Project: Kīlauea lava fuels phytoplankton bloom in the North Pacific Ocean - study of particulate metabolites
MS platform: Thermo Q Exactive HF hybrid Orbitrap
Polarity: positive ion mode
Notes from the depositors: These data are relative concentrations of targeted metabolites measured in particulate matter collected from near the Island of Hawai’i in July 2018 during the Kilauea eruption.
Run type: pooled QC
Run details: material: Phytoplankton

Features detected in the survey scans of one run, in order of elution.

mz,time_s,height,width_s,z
209.1536,546,3.3e4,30,-
95.0496,546,1.7e5,5,-
186.2216,546,1.3e5,5,-
90.0087,546,3.4e4,3,-
102.0917,547,7.2e4,4,-
196.1517,547,3.5e4,8,-
272.2221,547,1.1e5,3,-
209.1900,547,7.2e4,3,-
254.2115,547,6.2e4,2,-
393.2861,548,8.1e5,3,1
398.2415,548,5.8e4,3,-
99.0141,548,5.0e4,5,-
376.2596,548,5.8e5,3,1
421.3175,548,1.2e5,3,1
179.1260,548,3.4e4,111,-
94.5464,549,2.0e5,8,-
103.0376,549,1.0e5,190,-
95.0496,550,1.7e5,4,-
102.0256,550,4.5e4,4,-
272.9976,550,3.4e4,32,-
141.9836,551,6.8e4,2,-
156.9907,551,2.9e5,2,-
272.2584,551,5.2e4,7,-
269.2111,551,3.3e4,2,-
102.0268,552,7.2e4,5,-
99.0141,552,5.9e4,6,-
131.0351,552,4.7e4,31,-
94.5465,552,1.8e5,8,-
122.5384,552,3.5e4,3,-
318.3005,552,3.7e5,3,1
102.0917,552,7.8e4,8,-
111.0206,553,7.9e5,3,-
188.5635,553,1.8e5,8,-
141.9835,553,7.2e4,2,-
414.2852,553,4.2e4,2,-
267.1229,553,3.4e4,2,-
341.1960,553,5.0e4,3,-
289.1759,553,3.4e4,4,-
288.2534,554,7.1e4,3,-
295.1906,554,1.4e5,3,1
94.5463,554,1.8e5,10,-
141.9835,555,7.4e4,2,-
290.2690,555,8.1e5,3,1
156.9907,555,2.9e5,4,-
133.5301,555,3.3e4,4,-
102.0416,555,7.8e4,10,-
114.0175,555,3.4e4,3,-
188.5635,556,1.6e5,3,-
102.0272,556,8.2e4,9,-
144.9684,556,3.9e4,18,-
419.8082,556,3.3e4,6,-
102.0917,556,6.4e4,2,-
112.5198,556,3.3e4,7,-
141.9836,557,7.8e4,2,-
244.2636,557,8.4e4,4,-
90.0089,557,4.4e4,12,-
123.0406,557,8.6e5,5,-
131.0351,558,3.9e4,7,-
118.1229,558,1.8e5,1,-
415.2116,558,1.0e5,3,1
156.9907,558,3.0e5,3,-
109.0420,558,9.6e4,305,-
141.9835,558,7.4e4,3,-
112.5196,559,3.4e4,2,-
222.5753,559,6.7e4,11,-
94.5465,560,1.7e5,5,-
112.5189,560,3.4e4,9,-
217.9788,560,3.7e4,7,-
123.0406,561,8.5e5,2,1
140.0150,561,9.4e4,366,-
198.0172,561,6.3e4,90,-
99.0139,561,4.3e4,9,-
90.0088,561,3.5e4,1,-
111.0206,561,8.2e5,2,-
141.9835,561,7.3e4,2,-
321.2426,561,3.8e4,3,-
254.2479,561,8.3e4,3,-
200.2373,561,4.9e4,4,-
114.0174,561,3.5e4,8,-
95.0496,562,1.4e5,2,-
102.0917,562,8.5e4,12,-
102.0412,563,8.5e4,10,-
90.0089,563,4.1e4,5,-
98.0141,563,3.4e4,2,-
94.5460,563,2.0e5,12,-
111.5380,563,5.1e4,16,-
243.1956,564,6.0e4,3,-
112.5200,564,4.0e4,6,-
188.5635,564,1.8e5,10,-
151.0052,564,5.0e4,11,-
217.9788,564,3.3e4,5,-
102.0274,564,8.1e4,3,-
95.0496,565,1.6e5,3,-
244.2272,565,3.7e4,3,-
143.5621,565,3.3e4,17,-
347.2152,565,4.1e4,3,-
102.5328,566,3.8e5,441,-
131.0350,566,4.7e4,3,-
110.0286,566,3.4e4,11,-
122.5566,566,4.3e4,11,-
